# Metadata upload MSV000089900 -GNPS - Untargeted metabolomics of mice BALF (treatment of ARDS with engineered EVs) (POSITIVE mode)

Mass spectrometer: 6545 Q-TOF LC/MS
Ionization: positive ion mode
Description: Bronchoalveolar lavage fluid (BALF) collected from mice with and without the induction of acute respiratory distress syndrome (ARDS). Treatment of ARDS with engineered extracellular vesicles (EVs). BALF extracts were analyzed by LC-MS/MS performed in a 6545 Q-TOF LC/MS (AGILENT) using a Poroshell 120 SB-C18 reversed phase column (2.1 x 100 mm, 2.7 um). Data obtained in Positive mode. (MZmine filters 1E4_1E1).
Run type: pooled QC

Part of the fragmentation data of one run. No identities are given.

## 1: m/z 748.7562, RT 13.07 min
{"data": [[265.1692,1],[639.7051,1],[646.9004,1],[669.2043,2],[718.0090,2],[733.3942,1],[745.8856,2],[746.4674,1],[746.8993,2],[748.7570,100]]}

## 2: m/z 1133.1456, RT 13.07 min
{"data": [[1105.3145,2],[1122.2593,1],[1126.5491,1],[1129.9601,2],[1130.3812,2],[1133.1462,100]]}

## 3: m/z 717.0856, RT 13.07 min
{"data": [[107.0481,1],[177.1116,1],[265.1451,3],[557.3270,1],[569.3123,1],[576.8435,2],[625.3495,1],[636.6476,3],[642.4497,1],[667.3863,1],[705.5887,3],[709.3935,2],[714.8134,3],[715.4763,3],[717.0840,100]]}

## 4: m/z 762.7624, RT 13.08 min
{"data": [[95.0835,1],[598.4116,1],[745.4436,2],[747.0913,2],[748.0770,1],[749.6410,2],[757.2238,2],[758.8635,1],[759.2095,2],[760.5735,2],[762.7620,100]]}

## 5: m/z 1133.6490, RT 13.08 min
{"data": [[542.9844,1],[963.1602,2],[1026.8115,1],[1126.0699,2],[1127.5935,1],[1131.2914,2],[1133.6492,100]]}

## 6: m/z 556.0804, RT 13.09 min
{"data": [[87.0422,2],[89.0597,3],[177.1121,2],[199.1242,5],[215.1378,2],[221.1391,3],[243.1516,3],[265.1613,3],[279.8136,2],[279.8330,2],[280.1750,2],[287.1721,2],[309.1878,2],[397.2339,1],[441.2733,2],[507.5643,2],[529.3263,1],[556.0827,100]]}

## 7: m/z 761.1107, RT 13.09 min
{"data": [[73.0637,1],[131.0681,1],[166.0901,1],[218.1063,1],[232.1269,1],[410.2374,1],[445.2561,1],[621.3989,2],[647.3410,1],[700.5916,1],[741.0853,2],[748.7412,1],[751.1277,1],[751.4697,1],[755.4366,1],[759.3954,2],[759.5101,1],[761.1106,100]]}

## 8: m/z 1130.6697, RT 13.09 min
{"data": [[663.3001,1],[896.8224,2],[957.7921,1],[1114.7166,1],[1127.1265,2],[1127.2299,1],[1128.5919,2],[1129.0734,2],[1130.6692,100]]}

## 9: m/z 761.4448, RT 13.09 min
{"data": [[121.1012,1],[163.0064,1],[177.1136,1],[210.1149,1],[232.1273,2],[269.3041,1],[294.8237,1],[323.8437,2],[409.8806,1],[615.8227,1],[685.6833,1],[741.4138,1],[743.9521,2],[755.7687,1],[759.5301,2],[759.6740,1],[759.7998,3],[761.4430,100]]}

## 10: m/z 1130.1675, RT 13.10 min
{"data": [[749.4406,1],[1089.9465,1],[1100.2140,1],[1120.4906,1],[1124.3513,2],[1128.6332,2],[1130.1675,100]]}

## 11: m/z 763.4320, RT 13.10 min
{"data": [[197.8976,1],[548.6997,2],[687.8187,2],[743.2943,2],[758.5720,1],[759.3455,1],[759.7541,2],[760.4630,2],[761.0770,2],[761.8491,2],[763.4319,100]]}

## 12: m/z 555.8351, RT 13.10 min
{"data": [[87.0445,2],[166.0820,2],[177.1112,2],[221.1301,2],[243.1494,3],[278.1013,2],[287.1748,2],[323.8637,3],[331.2015,2],[398.2475,3],[411.9215,3],[489.7862,2],[496.5457,2],[514.9835,2],[529.3129,2],[543.9960,2],[551.8235,2],[555.8334,100]]}

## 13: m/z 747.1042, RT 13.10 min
{"data": [[73.0636,1],[221.1356,1],[338.8488,1],[471.7525,1],[537.2867,1],[716.6081,2],[728.3028,2],[740.3099,1],[740.7677,2],[741.0986,1],[741.9556,2],[742.5957,1],[743.2554,1],[744.0328,2],[744.6068,1],[744.7681,2],[745.4823,2],[747.1044,100]]}

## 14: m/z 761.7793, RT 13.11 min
{"data": [[117.0929,2],[177.1099,1],[210.1174,1],[543.9899,1],[677.0221,1],[701.3765,1],[723.0322,1],[723.3541,1],[746.7305,1],[755.4385,1],[755.5271,2],[755.7076,1],[755.7790,1],[756.2421,2],[758.4177,2],[759.9661,1],[761.7782,100]]}

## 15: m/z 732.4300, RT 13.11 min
{"data": [[83.0504,2],[117.0898,2],[166.0900,2],[181.0031,2],[247.1293,1],[254.1452,1],[271.1691,3],[419.2236,1],[437.2041,1],[559.7397,2],[592.6010,3],[722.7557,3],[725.7131,3],[726.3338,3],[726.7463,1],[729.9346,2],[730.8878,1],[732.4304,100]]}

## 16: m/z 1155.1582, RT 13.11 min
{"data": [[128.0804,1],[1098.9095,1],[1132.6429,1],[1150.8195,1],[1152.6802,1],[1152.7854,1],[1152.8129,1],[1153.3481,2],[1155.1597,100]]}

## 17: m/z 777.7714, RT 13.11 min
{"data": [[547.4653,1],[619.4706,1],[673.9485,1],[689.9540,1],[737.2303,1],[745.6326,1],[762.0718,1],[762.3899,1],[768.7810,1],[771.0778,1],[773.3033,1],[774.2021,2],[775.4966,1],[775.6098,2],[776.0148,1],[777.7723,100]]}

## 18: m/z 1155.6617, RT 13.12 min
{"data": [[1138.0182,1],[1152.0908,1],[1153.3192,1],[1155.6595,100]]}

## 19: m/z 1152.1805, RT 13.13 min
{"data": [[89.0602,1],[115.0521,1],[667.1440,1],[1063.2607,2],[1102.5255,1],[1139.4625,2],[1142.4567,1],[1143.7098,2],[1148.6843,2],[1148.8914,1],[1149.3055,1],[1152.1781,100]]}

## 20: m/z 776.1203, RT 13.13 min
{"data": [[133.0860,1],[254.1458,1],[523.2634,1],[676.1665,2],[689.9681,3],[693.6348,1],[747.8817,2],[750.7156,2],[755.7573,1],[756.4370,1],[758.7731,1],[769.8983,2],[773.8283,1],[774.4675,2],[774.4866,1],[776.1210,100]]}

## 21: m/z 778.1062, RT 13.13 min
{"data": [[188.1036,2],[523.1064,1],[691.5911,2],[763.0971,1],[769.4243,2],[776.1129,2],[778.1078,100]]}

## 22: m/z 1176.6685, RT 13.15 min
{"data": [[106.9548,1],[157.0880,1],[444.2433,1],[929.6470,1],[1111.5541,2],[1111.6864,1],[1116.4805,2],[1133.5103,2],[1161.1262,1],[1162.6461,2],[1162.7587,3],[1162.9675,2],[1176.6698,100]]}

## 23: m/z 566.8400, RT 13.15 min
{"data": [[133.0842,2],[177.1086,3],[199.1238,2],[200.1291,2],[213.7885,2],[243.1541,4],[265.1636,2],[287.1808,2],[309.1873,1],[331.1906,1],[438.7458,1],[470.9593,1],[514.6542,1],[518.2919,1],[534.1954,1],[562.0648,2],[564.9342,1],[566.8403,100]]}

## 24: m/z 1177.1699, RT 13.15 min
{"data": [[536.0632,1],[904.6152,1],[1009.7992,1],[1016.0257,2],[1143.7330,1],[1171.9084,1],[1172.9867,1],[1173.6536,1],[1175.5480,2],[1177.1698,100]]}

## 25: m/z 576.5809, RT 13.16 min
{"data": [[83.0507,2],[254.1471,2],[292.9059,1],[397.2408,2],[478.0938,3],[512.3266,1],[513.4206,1],[522.4734,1],[534.5938,1],[561.3110,2],[561.8275,2],[565.2986,1],[565.5558,1],[567.8185,2],[571.8285,1],[572.8277,1],[573.8603,2],[576.5844,100]]}

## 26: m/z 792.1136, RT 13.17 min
{"data": [[511.5668,1],[771.2748,1],[776.0572,1],[781.7401,2],[787.8992,3],[789.2720,1],[789.3972,2],[789.7532,1],[789.9888,2],[790.5474,2],[792.1136,100]]}

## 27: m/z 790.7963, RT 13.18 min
{"data": [[212.9682,1],[654.3364,2],[680.8608,3],[736.1359,3],[752.2304,1],[759.3586,1],[763.5615,1],[775.7249,3],[781.4156,1],[784.6798,1],[785.1074,1],[786.3176,3],[786.8967,2],[787.8364,2],[788.6102,3],[788.8474,2],[789.1440,3],[790.7957,100]]}

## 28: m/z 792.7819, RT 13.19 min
{"data": [[469.2469,1],[553.6061,1],[719.9288,3],[754.1771,1],[766.2443,1],[767.5008,2],[778.0952,1],[783.4891,3],[784.6526,3],[789.0936,3],[790.6973,1],[790.9234,3],[791.0140,1],[791.1165,1],[791.2724,2],[792.7833,100]]}

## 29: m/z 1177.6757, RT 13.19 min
{"data": [[712.1672,1],[818.4092,1],[958.0568,1],[1048.1097,1],[1174.4377,3],[1177.6719,100]]}

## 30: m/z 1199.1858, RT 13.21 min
{"data": [[754.4427,1],[1111.0789,2],[1111.9197,3],[1112.1104,3],[1154.7255,1],[1174.7065,1],[1196.9491,2],[1197.4253,2],[1199.1864,100]]}

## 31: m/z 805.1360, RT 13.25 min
{"data": [[199.1485,2],[651.5149,4],[712.1642,4],[745.1022,3],[766.8365,4],[771.7503,4],[777.1161,4],[779.3757,4],[796.3073,4],[796.4020,4],[800.4214,3],[801.5305,3],[801.7933,4],[802.2799,4],[803.0027,5],[803.3474,4],[803.5711,7],[805.1355,100]]}

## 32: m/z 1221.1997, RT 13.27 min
{"data": [[219.1363,2],[252.8579,1],[501.2810,1],[875.4819,3],[1187.6307,1],[1197.6299,1],[1213.4910,1],[1213.5530,1],[1216.8466,1],[1217.1376,1],[1221.2013,100]]}

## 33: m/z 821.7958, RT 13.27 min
{"data": [[89.0625,3],[101.9917,2],[514.3840,3],[621.5715,3],[765.5735,3],[786.1381,3],[811.0206,3],[814.6379,6],[815.5642,4],[816.9891,3],[817.6312,2],[818.6870,1],[818.9985,3],[819.1489,3],[819.1922,3],[819.8659,3],[819.9136,1],[821.7968,100]]}

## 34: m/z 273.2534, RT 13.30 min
{"data": [[209.0990,2],[226.8978,8],[228.1955,49],[229.7919,7],[229.8179,2],[236.9706,2],[240.9403,5],[241.9057,2],[242.9528,9],[258.0367,9],[264.1164,8],[273.2543,100]]}

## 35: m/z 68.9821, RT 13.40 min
{"data": [[69.0311,100],[69.0644,3]]}

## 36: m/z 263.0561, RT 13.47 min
{"data": [[58.9604,23],[113.0082,42],[114.9446,67],[129.0531,93],[129.0755,6],[131.0054,20],[156.8838,38],[186.8975,58],[186.9120,17],[195.0072,100],[198.9397,40],[199.1147,68],[214.2115,58],[217.0012,64],[217.1602,8],[230.8849,19],[231.0995,76],[244.9965,33]]}

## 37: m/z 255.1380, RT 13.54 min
{"data": [[98.9831,29],[100.1080,100],[121.0631,46],[123.1180,56],[125.1305,48],[134.0017,45],[135.1122,66],[151.0586,58],[175.1457,30],[177.1242,40],[180.0547,35],[181.0558,35],[181.0817,37],[192.9405,72],[211.2051,51],[218.9218,29],[222.9251,64],[238.2139,36]]}

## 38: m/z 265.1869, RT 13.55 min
{"data": [[83.0497,7],[114.9862,4],[200.9144,2],[209.1184,3],[232.1194,12],[232.1526,1],[232.8848,2],[232.9209,3],[232.9766,3],[233.0002,1],[233.0294,3],[233.9526,5],[234.9372,1],[235.8898,1],[246.9428,2],[246.9991,6],[247.2055,2],[265.1887,100]]}

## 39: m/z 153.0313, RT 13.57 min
{"data": [[88.9509,6],[93.0334,1],[98.8586,2],[109.0239,6],[120.9337,8],[120.9503,4],[120.9753,12],[135.0226,5],[135.0399,2],[136.1021,11],[153.0306,100]]}

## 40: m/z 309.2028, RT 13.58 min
{"data": [[57.0667,10],[82.9468,15],[168.9793,15],[172.9311,9],[183.8998,7],[195.1114,9],[197.9952,12],[209.0806,12],[209.8889,7],[226.9838,10],[249.9886,15],[258.9825,15],[259.9376,8],[259.9881,8],[263.0428,26],[273.2551,9],[291.1817,12],[309.2004,100]]}

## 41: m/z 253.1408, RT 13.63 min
{"data": [[84.9607,38],[84.9777,7],[88.0473,100],[95.0837,23],[108.0787,25],[133.0257,39],[174.9522,30],[176.8696,64],[176.9650,53],[188.9133,37],[190.9386,44],[203.0302,41],[206.9692,21],[207.9763,57],[216.9352,19],[221.1495,37],[235.1170,55],[235.1451,70]]}

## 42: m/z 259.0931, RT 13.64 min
{"data": [[84.9585,100],[89.0398,8],[101.0057,17],[146.9883,9],[183.0261,38],[190.9395,19],[190.9796,22],[191.9965,10],[194.9053,18],[194.9354,28],[208.9332,17],[208.9986,16],[212.9611,18],[224.0223,19],[224.0575,16],[225.2538,11],[227.9213,10],[240.8877,20]]}

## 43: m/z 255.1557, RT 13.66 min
{"data": [[95.0843,18],[102.9426,28],[148.9083,53],[151.1095,24],[155.0689,36],[172.9349,34],[175.0531,35],[178.9652,44],[190.9054,24],[190.9674,38],[195.1392,23],[199.0966,25],[201.8929,39],[208.9749,100],[209.0800,39],[222.9856,27],[223.9210,28],[232.8779,43]]}

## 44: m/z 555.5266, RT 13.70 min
{"data": [[256.2636,12],[281.2619,4],[282.2599,100],[555.5262,84]]}

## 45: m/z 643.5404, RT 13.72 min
{"data": [[103.0769,9],[114.0677,7],[209.1203,9],[274.2729,34],[275.2750,6],[281.2581,14],[282.2591,88],[283.2617,12],[299.1911,7],[300.2683,10],[326.2657,48],[370.2738,74],[371.1430,5],[530.9719,6],[581.5178,8],[607.5200,100],[608.5192,5],[628.0847,7]]}

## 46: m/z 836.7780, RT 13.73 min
{"data": [[81.0328,4],[83.0496,4],[107.0814,2],[158.0837,2],[197.1158,2],[263.1236,3],[275.1616,3],[282.2610,12],[283.2588,5],[297.2600,3],[511.3105,2],[515.3355,3],[516.1974,2],[537.5117,6],[682.3661,2],[813.9469,5],[816.4946,3],[836.7766,100]]}

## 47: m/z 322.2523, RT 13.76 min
{"data": [[152.9672,12],[154.0366,7],[208.9246,2],[254.9152,6],[258.9901,9],[272.8813,10],[277.0603,6],[283.9167,8],[283.9494,1],[284.2613,11],[286.9240,1],[304.2752,6],[304.3235,1],[322.2514,100]]}

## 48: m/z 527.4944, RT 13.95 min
{"data": [[67.0154,15],[73.0256,7],[88.0751,7],[112.0549,7],[133.0877,12],[175.0855,11],[188.0973,13],[200.0467,8],[214.1036,10],[230.2467,38],[242.2480,19],[282.2592,38],[298.2560,44],[316.2633,39],[377.0739,8],[393.8656,7],[521.4297,7],[527.4933,100]]}

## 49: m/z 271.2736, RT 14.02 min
{"data": [[113.0927,2],[181.1125,2],[206.8845,4],[206.9835,1],[207.0538,1],[211.0877,1],[226.0713,1],[238.9043,2],[238.9842,1],[240.2263,4],[242.8932,1],[252.1406,1],[252.9593,1],[253.1765,4],[253.2091,2],[255.1516,3],[256.0516,3],[271.2737,100]]}

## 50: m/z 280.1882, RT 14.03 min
{"data": [[149.0231,4],[154.0920,18],[166.9079,8],[174.8739,8],[175.8950,3],[184.8236,18],[184.8534,1],[216.9331,20],[224.0797,6],[234.8665,9],[234.9048,1],[236.1803,17],[236.2124,3],[237.0883,3],[238.8977,3],[254.9217,24],[271.0592,12],[280.1878,100]]}

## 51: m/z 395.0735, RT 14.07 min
{"data": [[60.0455,55],[66.0043,47],[73.0478,53],[90.0636,33],[109.0644,62],[118.9710,49],[195.1194,42],[233.1124,39],[261.1768,35],[262.8488,49],[287.1938,31],[315.2231,32],[331.8999,100],[333.1328,36],[333.2362,75],[335.1805,48],[365.1116,25],[377.1920,25]]}

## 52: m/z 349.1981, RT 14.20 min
{"data": [[80.0456,14],[84.9570,15],[101.0194,12],[133.0989,16],[140.1470,11],[168.0633,16],[208.1272,10],[225.0349,8],[268.1079,16],[284.8419,19],[284.9086,9],[285.1769,8],[293.1034,8],[301.1768,9],[303.0878,12],[317.0402,18],[317.0723,17],[349.1986,100]]}

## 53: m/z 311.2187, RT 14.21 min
{"data": [[109.0974,43],[135.0443,19],[149.0919,25],[161.0916,26],[193.1184,29],[195.0986,35],[197.1147,26],[209.1161,38],[216.9373,20],[225.1566,20],[246.9015,18],[246.9510,22],[251.1998,29],[252.2305,19],[265.1470,32],[265.1642,17],[279.2142,19],[311.2216,100]]}

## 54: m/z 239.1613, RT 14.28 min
{"data": [[67.0482,11],[105.0301,20],[111.0410,29],[111.0872,1],[130.9388,17],[160.9355,16],[176.9479,10],[181.1037,10],[183.0965,20],[183.1352,2],[195.0378,8],[195.0596,3],[239.1606,100]]}

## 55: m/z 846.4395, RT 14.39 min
{"data": [[89.0581,3],[119.0852,100],[133.0650,4],[135.0792,26],[281.1370,17],[295.1148,4],[351.1929,3],[415.2103,81],[416.2109,3],[646.1308,3]]}

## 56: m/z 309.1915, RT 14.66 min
{"data": [[89.0588,14],[133.0861,7],[136.9666,4],[155.1009,18],[168.1121,8],[177.1118,45],[199.0929,6],[199.1232,20],[221.1355,39],[243.1539,17],[244.8181,1],[244.8596,2],[251.1957,7],[265.1349,4],[265.1658,39],[270.3044,1],[274.1651,5],[309.1941,100]]}

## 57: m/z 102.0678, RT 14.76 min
{"data": [[58.0389,18],[69.9828,19],[71.0517,11],[72.9380,5],[73.0285,100],[73.0591,3],[80.0538,8]]}

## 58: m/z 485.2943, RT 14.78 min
{"data": [[199.1221,13],[221.1379,13],[243.1500,13],[265.1654,26],[279.8385,13],[353.2115,13],[375.2266,27],[396.6886,11],[397.2426,24],[435.2695,19],[446.7271,11],[455.9479,19],[460.4123,18],[482.4250,11],[483.4417,17],[483.5379,11],[483.7143,11],[485.2944,100]]}

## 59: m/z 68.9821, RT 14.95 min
{"data": [[68.7356,2],[68.9811,100],[69.0157,27],[69.0334,27],[69.0442,63],[69.0712,67],[69.1249,8]]}

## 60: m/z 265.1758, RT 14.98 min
{"data": [[89.0568,4],[98.9774,4],[133.0858,2],[134.0865,4],[150.9723,1],[155.0944,1],[177.1136,19],[199.1254,1],[216.9562,5],[218.9668,1],[221.1401,7],[232.9875,13],[234.0612,3],[240.9067,6],[247.0745,2],[247.1724,2],[249.0473,2],[265.1762,100]]}

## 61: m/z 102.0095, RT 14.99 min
{"data": [[69.9815,14],[73.0287,30],[90.0651,10],[90.0863,1],[102.0088,100]]}

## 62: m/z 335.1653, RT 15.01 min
{"data": [[188.9960,1],[203.0394,2],[264.9109,1],[284.9294,2],[291.1283,1],[302.8740,4],[303.0717,3],[317.2061,1],[318.2324,1],[322.2830,1],[335.1632,100]]}

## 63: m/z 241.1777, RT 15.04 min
{"data": [[81.0300,14],[81.0719,1],[83.0863,1],[83.0952,1],[111.0763,3],[139.0735,4],[153.0856,2],[168.1084,6],[168.1362,1],[173.1338,6],[183.1345,14],[208.9720,2],[223.0271,1],[223.0683,1],[224.1289,2],[241.1770,100]]}

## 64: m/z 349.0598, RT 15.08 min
{"data": [[73.0640,85],[107.0491,75],[107.0820,73],[136.1184,49],[147.1200,49],[152.1019,86],[163.0728,77],[205.8947,36],[221.1337,77],[242.2805,53],[259.0659,53],[277.3478,31],[280.9057,91],[299.1961,68],[321.1175,50],[331.1240,39],[331.2982,77],[349.0616,100]]}

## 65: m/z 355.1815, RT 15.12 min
{"data": [[84.9610,49],[96.9943,11],[100.9917,58],[135.1123,11],[144.9786,12],[146.9966,100],[165.0587,16],[201.0788,60],[226.1483,12],[255.0882,28],[265.1967,12],[275.1302,54],[278.9134,11],[309.1918,13],[323.1280,12],[323.1841,11],[323.2260,10],[355.1808,65]]}

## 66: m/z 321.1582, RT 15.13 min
{"data": [[71.0825,10],[112.1193,7],[127.0739,10],[146.0755,10],[174.9418,7],[183.0994,14],[199.9171,5],[219.1364,5],[221.1510,5],[224.9480,8],[243.1351,5],[256.9276,12],[263.2031,6],[274.9304,6],[283.9703,8],[288.9282,7],[289.1294,11],[321.1580,100]]}

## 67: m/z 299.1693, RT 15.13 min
{"data": [[97.0637,3],[183.0908,83],[184.1008,4],[210.0770,9],[211.0869,100],[253.1351,27],[268.2570,4]]}

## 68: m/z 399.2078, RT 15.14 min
{"data": [[57.0677,15],[77.0066,25],[90.0600,18],[108.0532,15],[130.0435,13],[145.0200,53],[159.0107,13],[214.2586,20],[253.2006,14],[330.9054,20],[335.1530,100],[350.9722,20],[353.0419,19],[363.1571,16],[363.2503,15],[367.0762,18],[367.1410,22],[367.1812,84]]}

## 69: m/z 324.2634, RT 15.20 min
{"data": [[147.0191,1],[287.0309,2],[288.2431,3],[292.7837,2],[292.9539,2],[292.9992,1],[302.0717,2],[307.2484,43],[309.0195,2],[324.2606,100]]}

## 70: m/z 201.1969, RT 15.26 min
{"data": [[80.9462,2],[127.1089,3],[136.9448,1],[165.1008,2],[168.9585,13],[169.1209,4],[169.1483,1],[201.1950,100]]}

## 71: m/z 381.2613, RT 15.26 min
{"data": [[129.0313,3],[129.0527,5],[151.0328,3],[151.0724,6],[171.0636,12],[201.1267,4],[209.0488,2],[211.0922,2],[257.8968,2],[267.2509,3],[275.2006,4],[280.2612,2],[292.0350,2],[318.7927,2],[333.0418,7],[349.1222,2],[363.2538,3],[381.2606,100]]}

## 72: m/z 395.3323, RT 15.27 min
{"data": [[73.0660,35],[83.0868,35],[87.0622,30],[123.0404,31],[128.0705,31],[141.0882,21],[217.0539,28],[261.1866,24],[302.9709,19],[317.1422,100],[324.1584,27],[328.2285,17],[333.2090,26],[341.9032,46],[349.1756,20],[363.1427,19],[363.2513,23],[377.0848,19]]}

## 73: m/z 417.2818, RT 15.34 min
{"data": [[90.9784,8],[117.0726,12],[141.0521,13],[164.1080,9],[223.0636,10],[226.1941,10],[335.1505,36],[336.1558,20],[339.2023,8],[355.1285,7],[357.1498,32],[358.0096,13],[359.1511,9],[360.3332,6],[385.1341,12],[388.7388,13],[399.2317,8],[417.2836,100]]}

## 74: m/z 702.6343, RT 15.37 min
{"data": [[91.0552,7],[102.0668,3],[332.3322,100],[333.3359,91],[334.3377,14],[335.3413,3]]}
